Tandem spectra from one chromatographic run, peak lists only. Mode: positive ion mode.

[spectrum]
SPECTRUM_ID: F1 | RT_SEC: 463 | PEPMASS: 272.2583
              Mass  RelativeIntensity
            97.100                 13
           102.041                 12
           144.057                 15
           219.080                 11
           219.100                 11
           228.104                 27
           245.266                 12
           252.134                 13
           254.224                 13
           272.257                100

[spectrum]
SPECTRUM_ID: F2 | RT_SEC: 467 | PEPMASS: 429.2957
              Mass  RelativeIntensity
           125.097                  5
           147.118                  9
           173.134                  4
           255.214                  5
           273.224                 10
           298.312                  5
           397.236                  5
           409.353                  6
           427.355                  5
           429.294                100

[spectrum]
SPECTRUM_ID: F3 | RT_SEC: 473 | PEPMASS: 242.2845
              Mass  RelativeIntensity
           138.962                  6
           153.152                  7
           168.980                  5
           171.139                  5
           183.172                  6
           197.049                  6
           212.965                  6
           239.129                 12
           240.138                  7
           242.283                100

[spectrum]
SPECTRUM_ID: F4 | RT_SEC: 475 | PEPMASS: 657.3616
              Mass  RelativeIntensity
            98.983                  9
           171.008                  7
           173.021                 14
           207.005                 16
           243.028                 10
           281.044                 18
           317.063                100
           318.068                  6
           565.311                 17
           566.318                  7

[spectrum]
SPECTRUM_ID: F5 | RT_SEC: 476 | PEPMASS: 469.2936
              Mass  RelativeIntensity
            83.086                  9
            98.984                 25
           155.012                100
           156.011                  8
           173.020                 24
           221.223                  8
           229.045                 58
           395.252                  8
           467.344                  8
           469.296                 77

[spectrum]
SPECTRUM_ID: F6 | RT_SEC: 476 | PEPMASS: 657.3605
              Mass  RelativeIntensity
            98.983                  7
           155.013                 11
           173.021                 11
           207.006                 19
           243.026                  8
           281.040                 20
           317.063                100
           318.064                  8
           565.311                 15
           566.324                  6

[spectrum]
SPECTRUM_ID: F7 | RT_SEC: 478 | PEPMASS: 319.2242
              Mass  RelativeIntensity
           111.118                  4
           129.104                  4
           133.107                  6
           189.084                  6
           221.204                  5
           275.176                  6
           287.178                  4
           287.214                  4
           297.166                  4
           319.224                100

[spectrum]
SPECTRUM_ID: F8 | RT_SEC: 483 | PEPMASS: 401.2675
              Mass  RelativeIntensity
           151.076                100
           152.077                 16
           191.108                 28
           192.109                 12
           201.163                 11
           205.118                 19
           263.195                 11
           383.257                 14
           399.320                 15
           401.265                 68

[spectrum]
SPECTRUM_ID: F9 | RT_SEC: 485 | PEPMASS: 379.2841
              Mass  RelativeIntensity
           123.045                 56
           163.140                  4
           193.191                  4
           228.975                  3
           333.280                  7
           361.275                100
           362.276                 20
           376.209                  4
           377.279                  4
           379.287                 40

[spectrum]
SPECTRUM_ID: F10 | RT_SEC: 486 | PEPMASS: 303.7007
              Mass  RelativeIntensity
           189.164                  8
           233.156                 15
           242.166                  9
           260.173                 23
           272.175                  7
           281.187                 12
           289.691                 14
           292.192                100
           292.694                 30
           293.193                 10

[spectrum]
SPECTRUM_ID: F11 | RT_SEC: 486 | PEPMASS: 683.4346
              Mass  RelativeIntensity
           244.127                  2
           464.350                  2
           473.852                  2
           519.339                  3
           597.320                  2
           680.346                  2
           680.405                  2
           680.488                  4
           681.406                  2
           683.435                100

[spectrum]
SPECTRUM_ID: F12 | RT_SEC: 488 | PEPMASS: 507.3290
              Mass  RelativeIntensity
           145.085                 15
           455.340                  4
           467.349                 12
           473.351                 17
           473.852                 11
           474.353                  3
           482.349                 10
           482.854                  7
           484.853                  3
           507.330                100

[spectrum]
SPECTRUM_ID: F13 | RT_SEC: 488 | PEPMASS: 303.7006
              Mass  RelativeIntensity
            97.993                  6
           242.161                 11
           251.166                  6
           260.168                  8
           272.184                 10
           281.188                  8
           289.690                  8
           292.194                100
           292.696                 44
           301.179                  6

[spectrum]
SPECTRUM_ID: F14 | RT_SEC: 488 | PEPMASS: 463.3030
              Mass  RelativeIntensity
           123.114                  3
           133.106                  2
           147.122                  2
           151.075                  4
           175.146                  2
           177.166                  2
           317.247                  2
           337.164                  2
           427.358                  2
           463.304                100

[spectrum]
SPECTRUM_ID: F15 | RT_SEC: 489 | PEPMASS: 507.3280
              Mass  RelativeIntensity
           145.086                 23
           281.080                  4
           455.839                  3
           467.348                 12
           468.350                  5
           473.348                 12
           473.850                  8
           482.352                  6
           482.856                  6
           507.329                100

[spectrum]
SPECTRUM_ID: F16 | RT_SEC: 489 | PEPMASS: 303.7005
              Mass  RelativeIntensity
           143.039                  7
           147.118                  8
           161.048                  8
           189.164                  7
           260.171                 21
           289.689                 13
           290.191                  7
           292.193                100
           292.695                 42
           293.200                  8

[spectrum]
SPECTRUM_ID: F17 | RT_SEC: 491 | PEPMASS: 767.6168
              Mass  RelativeIntensity
           323.256                100
           324.259                 19
           346.271                  4
           467.350                 17
           468.352                  5

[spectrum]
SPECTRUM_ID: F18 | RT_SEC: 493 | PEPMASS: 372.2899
              Mass  RelativeIntensity
            79.054                 22
            93.070                 16
           121.104                 17
           130.081                 16
           159.119                 17
           183.115                 19
           215.178                 31
           227.130                 19
           311.246                 22
           372.292                100

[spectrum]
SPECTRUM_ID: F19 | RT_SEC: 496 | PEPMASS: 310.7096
              Mass  RelativeIntensity
            81.070                  8
           231.157                 11
           240.164                 32
           249.170                 27
           287.693                  8
           296.699                 14
           299.201                100
           299.704                 29
           300.204                 13
           308.206                 22

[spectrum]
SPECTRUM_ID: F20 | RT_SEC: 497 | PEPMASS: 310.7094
              Mass  RelativeIntensity
           116.003                 21
           231.159                 16
           240.162                 59
           249.168                 34
           287.688                 24
           299.203                100
           299.700                 58
           300.206                 16
           308.205                 18
           308.704                 20

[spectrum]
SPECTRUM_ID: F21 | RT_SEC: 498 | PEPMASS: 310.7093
              Mass  RelativeIntensity
           231.158                 20
           240.163                 58
           249.166                 18
           287.696                 16
           299.201                100
           299.703                 28
           300.205                 12
           308.207                 20
           308.707                 10
           309.128                 11

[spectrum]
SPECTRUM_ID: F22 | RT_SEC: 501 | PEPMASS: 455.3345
              Mass  RelativeIntensity
           115.036                  5
           119.085                  3
           134.981                  2
           161.125                  2
           299.003                  2
           363.287                  2
           403.028                  2
           453.220                  3
           453.309                  3
           455.336                100

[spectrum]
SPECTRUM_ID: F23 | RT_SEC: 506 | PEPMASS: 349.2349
              Mass  RelativeIntensity
           111.115                  7
           148.123                  8
           173.137                  8
           225.941                  7
           307.072                  8
           327.118                  8
           342.693                  8
           347.214                 11
           347.263                 10
           349.237                100

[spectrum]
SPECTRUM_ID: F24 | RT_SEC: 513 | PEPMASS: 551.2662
              Mass  RelativeIntensity
           239.118                  4
           421.236                  5
           449.235                  5
           463.220                  5
           495.278                  6
           507.228                  4
           523.270                 17
           524.268                  6
           527.983                  4
           551.268                100

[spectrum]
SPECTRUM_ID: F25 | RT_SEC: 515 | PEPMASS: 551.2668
              Mass  RelativeIntensity
           311.267                  4
           339.290                  4
           407.223                  4
           421.203                  5
           422.245                  5
           435.212                  4
           436.221                  6
           523.274                 12
           524.271                  5
           551.266                100

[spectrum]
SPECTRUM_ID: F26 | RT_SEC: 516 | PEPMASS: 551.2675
              Mass  RelativeIntensity
           115.963                  7
           145.083                  6
           313.276                  9
           436.222                  5
           465.212                  6
           508.235                  6
           523.281                 16
           527.992                  8
           528.989                  6
           551.270                100

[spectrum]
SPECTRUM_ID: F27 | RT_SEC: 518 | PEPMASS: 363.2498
              Mass  RelativeIntensity
           154.944                  9
           162.120                 14
           165.093                  9
           215.172                 10
           223.098                 12
           226.017                  9
           307.157                 10
           339.223                  9
           361.244                  9
           363.251                100

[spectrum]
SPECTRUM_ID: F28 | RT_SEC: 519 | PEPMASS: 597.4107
              Mass  RelativeIntensity
            99.042                 28
           130.049                  7
           159.070                  4
           193.065                  6
           307.231                  4
           311.217                  5
           323.109                  4
           595.389                  4
           595.455                 50
           597.411                100

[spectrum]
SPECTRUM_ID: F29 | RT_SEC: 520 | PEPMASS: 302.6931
              Mass  RelativeIntensity
           145.104                 12
           147.118                 24
           173.063                 11
           281.173                 12
           290.173                 11
           291.154                 15
           291.185                100
           291.681                 34
           292.183                 15
           300.189                 11

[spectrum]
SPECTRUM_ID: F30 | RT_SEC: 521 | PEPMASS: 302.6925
              Mass  RelativeIntensity
           207.118                  8
           259.168                  7
           269.188                  8
           271.158                  9
           280.183                 10
           288.685                 15
           289.180                  7
           291.189                100
           291.685                 65
           300.190                 19

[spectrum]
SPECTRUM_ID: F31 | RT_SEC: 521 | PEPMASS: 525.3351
              Mass  RelativeIntensity
           111.115                  5
           134.098                  4
           145.086                 37
           352.028                  5
           465.319                  9
           507.314                  9
           522.339                  9
           522.834                  5
           523.328                  5
           525.340                100

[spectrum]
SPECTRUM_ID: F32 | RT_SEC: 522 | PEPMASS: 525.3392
              Mass  RelativeIntensity
           145.085                 83
           281.075                 12
           353.301                  6
           409.235                  5
           465.335                 28
           466.349                  7
           505.377                  5
           507.304                 11
           512.378                  5
           525.342                100

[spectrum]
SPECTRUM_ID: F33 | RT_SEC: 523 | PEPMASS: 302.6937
              Mass  RelativeIntensity
           259.164                  9
           269.246                  9
           280.185                 11
           288.684                 23
           291.186                100
           291.686                 52
           292.190                 23
           300.198                 12
           300.691                 11
           302.695                 12

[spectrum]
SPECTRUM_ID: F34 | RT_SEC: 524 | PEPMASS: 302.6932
              Mass  RelativeIntensity
           179.058                 13
           250.162                 18
           259.163                 15
           271.176                 17
           273.088                 14
           291.187                100
           291.686                 45
           292.187                 21
           300.188                 14
           300.688                 25

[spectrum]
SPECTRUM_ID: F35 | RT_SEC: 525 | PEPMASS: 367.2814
              Mass  RelativeIntensity
            97.067                 16
           199.151                 17
           208.773                 18
           332.872                 13
           334.216                 14
           334.309                 14
           336.701                 14
           365.129                 14
           365.248                 14
           367.280                100

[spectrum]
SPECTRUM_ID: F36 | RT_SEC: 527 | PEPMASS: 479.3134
              Mass  RelativeIntensity
           187.035                  5
           263.245                  5
           287.201                  5
           301.212                  5
           327.192                  7
           348.247                  4
           476.235                  4
           477.299                  5
           477.327                  7
           479.315                100

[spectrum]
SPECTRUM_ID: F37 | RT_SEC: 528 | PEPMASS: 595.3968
              Mass  RelativeIntensity
            97.025                 32
           147.116                  6
           159.097                  7
           186.077                  5
           415.251                  5
           419.197                  6
           439.257                  5
           450.214                  9
           495.230                  5
           595.395                100

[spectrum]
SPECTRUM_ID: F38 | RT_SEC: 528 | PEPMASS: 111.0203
              Mass  RelativeIntensity
            88.005                 82
            97.010                100
            98.007                 18
            99.016                 13
           101.004                 23
           106.015                 38
           107.012                 18
           109.016                 20
           111.018                 54

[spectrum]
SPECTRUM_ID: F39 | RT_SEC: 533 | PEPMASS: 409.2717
              Mass  RelativeIntensity
           109.104                  4
           113.000                 44
           125.136                  7
           169.025                100
           170.029                  4
           221.225                  9
           297.277                 11
           298.284                  4
           407.280                  4
           409.269                 19

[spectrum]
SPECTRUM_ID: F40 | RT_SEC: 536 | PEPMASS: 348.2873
              Mass  RelativeIntensity
            97.099                  3
           103.012                  4
           114.071                  3
           189.071                  3
           231.056                  3
           294.136                  5
           303.181                  6
           306.257                  3
           340.220                  4
           348.290                100

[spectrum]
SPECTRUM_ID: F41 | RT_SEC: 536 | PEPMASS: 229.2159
              Mass  RelativeIntensity
            86.098                  5
            89.060                  6
           103.074                  5
           121.085                  5
           121.974                  8
           128.005                  4
           170.101                  7
           204.008                 10
           206.985                  6
           229.218                100

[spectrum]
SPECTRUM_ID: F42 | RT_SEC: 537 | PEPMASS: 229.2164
              Mass  RelativeIntensity
            89.060                 14
           111.121                  6
           118.967                  7
           139.109                  6
           148.917                  7
           159.132                  6
           204.976                  6
           215.060                  7
           227.103                  6
           229.219                100

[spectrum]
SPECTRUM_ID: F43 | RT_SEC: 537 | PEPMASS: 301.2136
              Mass  RelativeIntensity
           132.108                  7
           139.986                  7
           189.165                  6
           241.151                  6
           272.288                  8
           282.283                 12
           289.183                 13
           291.182                 16
           291.699                  7
           301.210                100

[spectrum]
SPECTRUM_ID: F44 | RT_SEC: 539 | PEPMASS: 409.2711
              Mass  RelativeIntensity
            95.085                  5
           112.999                 23
           123.043                 27
           169.026                100
           297.279                 15
           335.189                  9
           389.304                 33
           390.306                  7
           407.317                 13
           409.267                 18

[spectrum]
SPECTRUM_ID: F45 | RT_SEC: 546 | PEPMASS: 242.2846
              Mass  RelativeIntensity
           135.119                  8
           172.144                  7
           178.956                  7
           194.119                  8
           199.139                  9
           205.196                  7
           222.138                  7
           228.998                  8
           233.117                 13
           242.282                100

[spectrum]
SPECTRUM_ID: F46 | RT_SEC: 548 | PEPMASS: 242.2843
              Mass  RelativeIntensity
            85.104                  5
            94.036                  7
           135.119                  4
           142.976                  5
           167.139                  5
           197.082                  7
           204.090                  5
           209.135                  6
           222.135                  9
           242.287                100

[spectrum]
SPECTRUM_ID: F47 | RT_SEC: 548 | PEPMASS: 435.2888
              Mass  RelativeIntensity
           109.102                  9
           113.000                 41
           147.119                 10
           163.152                 16
           169.026                100
           187.037                 29
           189.168                 13
           191.180                 35
           203.180                 37
           435.284                 17

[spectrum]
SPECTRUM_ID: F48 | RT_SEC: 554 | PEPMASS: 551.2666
              Mass  RelativeIntensity
           131.069                  8
           219.177                 17
           220.177                  8
           270.283                 21
           435.216                  9
           531.308                 10
           548.471                 27
           549.244                 10
           549.469                 16
           551.264                100

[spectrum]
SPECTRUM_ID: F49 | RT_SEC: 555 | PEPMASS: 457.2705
              Mass  RelativeIntensity
           187.037                  8
           189.164                  9
           191.005                  7
           191.183                  9
           204.184                  8
           249.182                  7
           329.141                  7
           411.359                 10
           412.360                  6
           457.269                100

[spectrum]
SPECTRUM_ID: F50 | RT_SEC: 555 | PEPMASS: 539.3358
              Mass  RelativeIntensity
           145.087                100
           146.087                  9
           155.010                 15
           281.076                 14
           469.297                  5
           476.339                  4
           479.249                  4
           521.322                 10
           522.328                  4
           537.293                  4

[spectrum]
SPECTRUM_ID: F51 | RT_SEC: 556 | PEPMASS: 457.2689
              Mass  RelativeIntensity
           134.986                  9
           191.002                  6
           197.084                 10
           237.118                  6
           349.742                  6
           411.352                  8
           415.287                  9
           440.369                 11
           455.252                  8
           457.267                100

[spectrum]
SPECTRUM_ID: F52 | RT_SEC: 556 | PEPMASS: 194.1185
              Mass  RelativeIntensity
           135.043                 17
           171.007                  9
           190.994                 12
           194.119                100

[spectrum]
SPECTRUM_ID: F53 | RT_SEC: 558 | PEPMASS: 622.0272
              Mass  RelativeIntensity
            82.946                  9
           135.122                  9
           278.965                 11
           339.242                  9
           367.186                 10
           540.014                  9
           577.287                 13
           619.284                 14
           619.372                 17
           622.030                100

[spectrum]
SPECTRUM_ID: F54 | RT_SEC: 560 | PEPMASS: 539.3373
              Mass  RelativeIntensity
           145.086                 63
           155.013                  7
           281.077                  9
           421.232                  5
           422.249                  8
           437.265                  8
           449.236                  5
           509.289                 19
           521.325                  8
           537.288                100

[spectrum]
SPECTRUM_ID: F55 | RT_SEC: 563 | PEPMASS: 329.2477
              Mass  RelativeIntensity
            91.052                 25
           109.101                 34
           116.983                 19
           119.087                 26
           133.098                 27
           207.142                 29
           289.153                 24
           290.182                 19
           311.266                 26
           329.251                100

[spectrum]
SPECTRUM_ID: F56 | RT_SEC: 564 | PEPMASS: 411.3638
              Mass  RelativeIntensity
            95.085                 21
           161.136                 22
           163.148                 14
           177.164                 17
           189.162                 21
           203.179                 19
           297.278                 16
           299.186                 15
           317.198                 16
           411.365                100

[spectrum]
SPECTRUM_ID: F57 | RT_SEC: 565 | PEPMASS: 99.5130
              Mass  RelativeIntensity
            87.003                 68
            88.004                100
            91.010                 60
            97.011                 81

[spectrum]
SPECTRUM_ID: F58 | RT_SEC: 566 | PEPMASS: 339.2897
              Mass  RelativeIntensity
            79.057                 15
           107.087                 16
           131.002                 17
           135.118                 29
           170.018                 16
           170.120                 17
           247.244                 20
           337.098                 31
           337.229                 15
           339.286                100

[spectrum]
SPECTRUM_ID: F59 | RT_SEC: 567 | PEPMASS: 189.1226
              Mass  RelativeIntensity
            78.929                  8
            95.083                  9
           112.995                  8
           144.971                  8
           151.085                  8
           164.120                  8
           170.112                 28
           176.114                  9
           179.125                  9
           189.123                100

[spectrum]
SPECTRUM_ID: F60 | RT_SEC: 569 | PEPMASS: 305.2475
              Mass  RelativeIntensity
            95.085                 11
           131.085                  9
           137.131                 11
           147.126                 11
           177.162                 14
           191.143                 12
           194.872                 11
           237.146                 10
           264.708                 16
           305.244                100

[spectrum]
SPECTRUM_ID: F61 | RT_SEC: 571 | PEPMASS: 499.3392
              Mass  RelativeIntensity
           140.067                  3
           165.122                  2
           372.221                  2
           412.366                  2
           481.189                  2
           493.318                  1
           496.346                  2
           497.278                  2
           497.354                  2
           499.340                100

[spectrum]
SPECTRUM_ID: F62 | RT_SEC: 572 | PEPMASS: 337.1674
              Mass  RelativeIntensity
           154.999                 13
           170.992                 13
           174.992                 17
           189.003                 20
           199.001                 23
           201.006                 19
           203.023                 16
           239.061                 13
           335.156                 14
           337.167                100

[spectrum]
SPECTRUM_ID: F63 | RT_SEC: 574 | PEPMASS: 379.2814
              Mass  RelativeIntensity
           121.105                  6
           176.984                  8
           195.068                  6
           199.942                  5
           235.115                  5
           334.155                  7
           337.170                 24
           337.202                 20
           356.172                  6
           379.285                100

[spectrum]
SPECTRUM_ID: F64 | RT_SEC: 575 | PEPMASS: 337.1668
              Mass  RelativeIntensity
           143.000                  5
           174.991                  6
           189.007                 15
           191.002                  6
           199.029                  6
           221.088                  5
           239.059                  9
           335.152                  9
           335.258                  5
           337.166                100

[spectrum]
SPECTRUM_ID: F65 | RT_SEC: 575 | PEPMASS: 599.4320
              Mass  RelativeIntensity
           140.072                  3
           319.193                 20
           320.194                  5
           337.206                100
           338.210                 20
           355.217                 15
           599.435                 14

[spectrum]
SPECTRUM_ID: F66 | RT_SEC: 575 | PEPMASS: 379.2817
              Mass  RelativeIntensity
           171.025                 17
           189.009                 31
           295.108                 19
           337.161                 24
           338.213                 22
           339.120                 18
           339.163                 27
           345.142                 16
           355.209                 15
           379.278                100

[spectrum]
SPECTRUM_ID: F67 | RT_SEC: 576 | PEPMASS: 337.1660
              Mass  RelativeIntensity
           139.008                 11
           140.983                 12
           157.017                 18
           167.008                 17
           174.990                 12
           189.004                 13
           197.013                 13
           229.034                 14
           335.148                 13
           337.169                100

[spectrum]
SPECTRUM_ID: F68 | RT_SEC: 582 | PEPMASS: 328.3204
              Mass  RelativeIntensity
            81.072                  9
            83.086                 14
           187.037                  8
           263.240                 10
           267.271                  9
           306.190                 15
           310.312                 18
           311.297                 12
           326.380                 11
           328.319                100

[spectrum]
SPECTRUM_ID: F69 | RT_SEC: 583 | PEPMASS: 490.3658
              Mass  RelativeIntensity
           427.349                 11
           428.359                 15
           449.339                100
           450.340                 16
           456.346                  9
           467.309                 16
           467.349                 60
           468.359                 24
           473.356                 14
           484.849                 12

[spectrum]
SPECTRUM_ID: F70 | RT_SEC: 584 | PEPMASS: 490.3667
              Mass  RelativeIntensity
           193.158                  7
           410.347                  7
           427.357                 17
           428.369                  9
           429.368                 10
           449.337                100
           450.344                 16
           467.348                 86
           468.355                 31
           490.371                  9

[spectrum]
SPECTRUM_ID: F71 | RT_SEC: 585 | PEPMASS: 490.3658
              Mass  RelativeIntensity
           175.148                  8
           189.165                 11
           337.212                  9
           427.353                 23
           449.338                 58
           450.342                 25
           465.128                  9
           467.351                100
           468.351                 26
           487.364                 11

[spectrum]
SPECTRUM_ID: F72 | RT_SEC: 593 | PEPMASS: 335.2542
              Mass  RelativeIntensity
            85.101                  6
           162.910                  8
           177.974                  6
           204.137                  7
           286.808                  6
           300.017                  6
           301.035                  8
           310.005                  7
           313.198                  6
           335.253                100

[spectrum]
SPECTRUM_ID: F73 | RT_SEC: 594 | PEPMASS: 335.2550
              Mass  RelativeIntensity
           111.030                  6
           189.044                  7
           196.135                  7
           207.042                  6
           233.828                  5
           271.205                  5
           304.237                  5
           319.152                  5
           333.176                  6
           335.257                100

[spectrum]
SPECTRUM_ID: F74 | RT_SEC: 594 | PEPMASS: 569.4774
              Mass  RelativeIntensity
            83.085                 25
            97.102                 21
           169.088                 23
           235.204                 21
           253.218                100
           263.241                 29
           271.224                 42
           281.246                 54
           298.310                 42
           299.256                 54

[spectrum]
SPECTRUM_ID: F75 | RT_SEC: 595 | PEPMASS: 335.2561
              Mass  RelativeIntensity
            75.043                  6
           161.110                  6
           195.135                  7
           197.817                  7
           245.071                  7
           255.125                  9
           260.760                  8
           273.868                  6
           275.124                  6
           335.258                100

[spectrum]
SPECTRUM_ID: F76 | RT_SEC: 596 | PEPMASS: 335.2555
              Mass  RelativeIntensity
            90.021                  8
           109.107                  5
           185.129                  5
           195.233                  5
           204.142                  6
           215.117                  7
           293.177                  7
           309.900                  5
           333.202                  9
           335.259                100

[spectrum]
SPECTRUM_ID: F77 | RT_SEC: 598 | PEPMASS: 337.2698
              Mass  RelativeIntensity
           167.035                  9
           202.012                  8
           225.160                 10
           240.815                 13
           284.005                  8
           292.698                 11
           294.706                  8
           303.690                  9
           335.255                 37
           337.270                100

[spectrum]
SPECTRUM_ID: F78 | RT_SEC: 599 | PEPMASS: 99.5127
              Mass  RelativeIntensity
            88.004                 43
            92.949                 13
            97.010                100

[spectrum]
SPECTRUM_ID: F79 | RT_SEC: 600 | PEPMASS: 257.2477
              Mass  RelativeIntensity
            83.046                  7
            85.105                 11
            89.061                 12
           103.073                 28
           117.089                 18
           125.096                  9
           135.118                  7
           139.891                  8
           239.146                  8
           257.251                100

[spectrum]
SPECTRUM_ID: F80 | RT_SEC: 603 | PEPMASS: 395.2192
              Mass  RelativeIntensity
           143.002                 27
           145.021                 35
           161.029                 28
           174.990                 55
           177.007                 41
           313.169                 28
           331.177                 55
           354.199                 41
           367.194                100
           372.207                 87

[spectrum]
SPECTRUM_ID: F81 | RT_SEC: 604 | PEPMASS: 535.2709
              Mass  RelativeIntensity
           406.212                  2
           419.224                  6
           433.200                  3
           434.247                  5
           436.253                  3
           447.219                  8
           448.221                  3
           507.271                  4
           533.255                  6
           535.271                100

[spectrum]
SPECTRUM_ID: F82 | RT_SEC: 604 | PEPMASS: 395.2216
              Mass  RelativeIntensity
           173.009                 39
           176.988                 27
           189.000                 33
           331.171                 37
           347.204                 24
           349.191                 41
           367.199                 66
           369.194                 51
           372.202                100
           374.189                 27

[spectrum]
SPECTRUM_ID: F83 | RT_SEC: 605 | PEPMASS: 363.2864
              Mass  RelativeIntensity
           162.905                  5
           168.060                  5
           215.075                  7
           222.111                  6
           261.013                  6
           299.102                  6
           300.975                  5
           303.218                  5
           307.919                  7
           363.286                100

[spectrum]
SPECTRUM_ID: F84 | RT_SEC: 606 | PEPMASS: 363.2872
              Mass  RelativeIntensity
           171.117                  8
           174.931                  7
           185.042                  8
           200.142                  7
           219.033                  7
           284.973                  6
           301.324                  9
           321.155                  9
           345.209                  7
           363.285                100

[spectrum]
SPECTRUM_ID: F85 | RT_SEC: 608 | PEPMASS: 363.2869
              Mass  RelativeIntensity
            99.113                  3
           199.130                  3
           200.144                  4
           201.132                  3
           258.942                  3
           338.868                  3
           360.782                 11
           361.270                  6
           361.347                  4
           363.287                100

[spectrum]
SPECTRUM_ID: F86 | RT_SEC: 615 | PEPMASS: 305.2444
              Mass  RelativeIntensity
           121.105                 14
           130.936                  8
           133.100                 10
           199.081                 21
           211.110                 13
           238.915                  9
           260.100                 11
           263.014                 13
           276.172                 13
           305.247                100

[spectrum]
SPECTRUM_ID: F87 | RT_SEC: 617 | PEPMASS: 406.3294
              Mass  RelativeIntensity
           149.133                 12
           199.037                 14
           202.897                 12
           339.221                 59
           347.174                 17
           357.233                 27
           358.232                 17
           360.328                 20
           365.188                 20
           406.328                100

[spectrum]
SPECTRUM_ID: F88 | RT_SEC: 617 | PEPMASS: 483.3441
              Mass  RelativeIntensity
           158.026                 10
           228.053                  9
           288.181                 11
           314.284                 12
           379.051                 10
           405.074                 18
           481.181                 12
           481.272                 17
           481.345                 30
           483.341                100

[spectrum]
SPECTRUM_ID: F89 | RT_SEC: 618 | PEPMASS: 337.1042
              Mass  RelativeIntensity
            95.024                 11
           151.150                  8
           152.003                  9
           157.124                  9
           237.255                  8
           243.957                  9
           252.087                 10
           321.340                 13
           335.234                 12
           337.106                100

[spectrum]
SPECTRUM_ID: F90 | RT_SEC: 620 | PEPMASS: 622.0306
              Mass  RelativeIntensity
           146.114                 10
           175.135                 20
           221.925                 10
           285.899                 10
           413.976                 10
           477.988                 11
           540.006                 12
           558.004                 13
           619.369                 15
           622.033                100

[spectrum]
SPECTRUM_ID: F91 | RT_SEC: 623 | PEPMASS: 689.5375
              Mass  RelativeIntensity
           123.118                 16
           279.232                 72
           281.252                 31
           297.242                100
           299.258                 19
           315.253                 50
           339.264                 24
           355.258                 38
           357.277                 96
           358.277                 23

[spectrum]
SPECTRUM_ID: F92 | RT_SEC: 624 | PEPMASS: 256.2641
              Mass  RelativeIntensity
            77.005                  6
            83.085                  5
            88.076                  6
           116.977                  5
           117.893                  6
           139.071                  9
           170.841                  5
           203.860                  5
           251.909                 13
           256.263                100

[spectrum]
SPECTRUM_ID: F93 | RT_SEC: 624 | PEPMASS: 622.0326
              Mass  RelativeIntensity
           184.059                  6
           331.955                 11
           336.191                  6
           468.174                  6
           475.990                  8
           536.211                  6
           558.019                  5
           600.993                  7
           619.395                 10
           622.027                100

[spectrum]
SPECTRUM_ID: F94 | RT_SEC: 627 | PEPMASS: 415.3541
              Mass  RelativeIntensity
           141.166                  7
           151.074                100
           161.010                  7
           191.108                 22
           205.048                  9
           205.122                  7
           389.798                  6
           409.162                  8
           413.298                  6
           415.356                 19

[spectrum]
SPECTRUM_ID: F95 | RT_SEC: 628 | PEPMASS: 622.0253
              Mass  RelativeIntensity
           191.104                  6
           245.933                  7
           331.951                  6
           393.978                 14
           411.970                  6
           477.994                  7
           539.995                 16
           618.471                  6
           619.348                 15
           622.026                100

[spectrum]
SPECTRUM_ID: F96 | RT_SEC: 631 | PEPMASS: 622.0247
              Mass  RelativeIntensity
           234.073                  7
           287.954                  6
           288.935                  6
           300.080                  7
           353.142                  6
           357.310                  6
           455.985                  8
           619.363                 10
           620.364                  6
           622.032                100

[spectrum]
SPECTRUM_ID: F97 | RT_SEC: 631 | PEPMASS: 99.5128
              Mass  RelativeIntensity
            79.003                  7
            87.003                 10
            97.009                100

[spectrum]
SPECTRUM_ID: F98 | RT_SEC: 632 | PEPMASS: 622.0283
              Mass  RelativeIntensity
           184.897                  8
           206.950                  7
           252.045                  7
           254.922                  8
           331.947                 16
           393.962                  7
           414.960                  8
           544.569                  8
           619.317                 12
           622.030                100

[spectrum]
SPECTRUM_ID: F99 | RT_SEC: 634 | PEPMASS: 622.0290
              Mass  RelativeIntensity
           278.262                  9
           370.975                  8
           530.737                 11
           533.275                  9
           558.024                 20
           559.023                  9
           570.882                  9
           603.408                 15
           619.398                 14
           622.028                100

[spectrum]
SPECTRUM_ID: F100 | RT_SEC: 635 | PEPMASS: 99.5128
              Mass  RelativeIntensity
            88.005                100
            89.948                 15
            92.944                 16
            97.011                 73

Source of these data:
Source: Mus musculus
Mass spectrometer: Bruker impact HD (Q-TOF)
Preparation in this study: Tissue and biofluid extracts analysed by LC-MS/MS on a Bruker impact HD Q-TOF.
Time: embryonic day 17.5
Treatment: saline (vehicle control)
Project: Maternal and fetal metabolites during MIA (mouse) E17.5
